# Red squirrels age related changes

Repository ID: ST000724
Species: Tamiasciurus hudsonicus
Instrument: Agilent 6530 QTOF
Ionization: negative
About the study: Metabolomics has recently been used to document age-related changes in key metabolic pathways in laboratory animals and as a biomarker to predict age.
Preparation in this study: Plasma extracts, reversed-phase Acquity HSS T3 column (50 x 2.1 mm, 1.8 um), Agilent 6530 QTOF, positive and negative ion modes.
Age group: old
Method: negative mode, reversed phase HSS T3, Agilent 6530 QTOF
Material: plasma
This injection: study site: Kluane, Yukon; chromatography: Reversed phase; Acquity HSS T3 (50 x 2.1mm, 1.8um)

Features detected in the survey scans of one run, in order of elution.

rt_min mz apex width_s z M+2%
5.13 232.119 2.1e3 5 - -
5.16 205.012 1.4e3 6 - -
5.17 293.114 4.3e3 7 1 -
5.18 102.957 1.6e3 24 - -
5.18 355.068 2.8e3 10 1 -
5.19 222.077 3.9e3 7 - -
5.23 164.928 1.6e3 29 - -
5.24 815.239 1.7e3 6 1 -
5.27 257.072 1.8e3 5 - -
5.27 190.927 1.4e3 49 - -
5.30 252.088 1.5e3 11 - -
5.34 263.104 3.3e3 4 - -
5.34 207.836 2.0e3 28 - -
5.35 259.109 2.8e3 5 - -
5.36 107.050 2.4e3 6 - -
5.37 151.040 3.9e3 6 1 -
5.38 479.120 2.4e3 5 1 -
5.42 175.096 1.5e3 6 - -
5.43 982.991 6.0e3 3 - -
5.44 230.104 1.4e3 6 - -
5.45 179.054 1.7e3 76 - -
5.46 194.996 9.3e3 5 - -
5.46 297.064 8.6e3 4 - -
5.46 201.077 6.7e3 5 1 -
5.46 262.910 3.8e3 6 - -
5.46 266.995 3.1e3 5 - -
5.46 261.902 3.1e3 6 - -
5.46 197.008 3.0e3 5 - -
5.46 264.907 2.3e3 5 - -
5.47 359.035 2.4e3 4 - -
5.47 263.901 1.9e3 6 - -
5.47 68.996 1.5e3 10 - -
5.48 131.071 3.6e3 5 1 -
5.52 163.040 4.4e3 12 - -
5.52 357.120 1.5e3 3 1 -
5.53 203.092 4.5e3 6 1 -
5.58 187.007 2.1e3 6 - -
5.61 278.115 1.8e3 6 1 -
5.61 164.928 1.5e3 19 - -
5.63 363.143 1.8e3 7 1 -
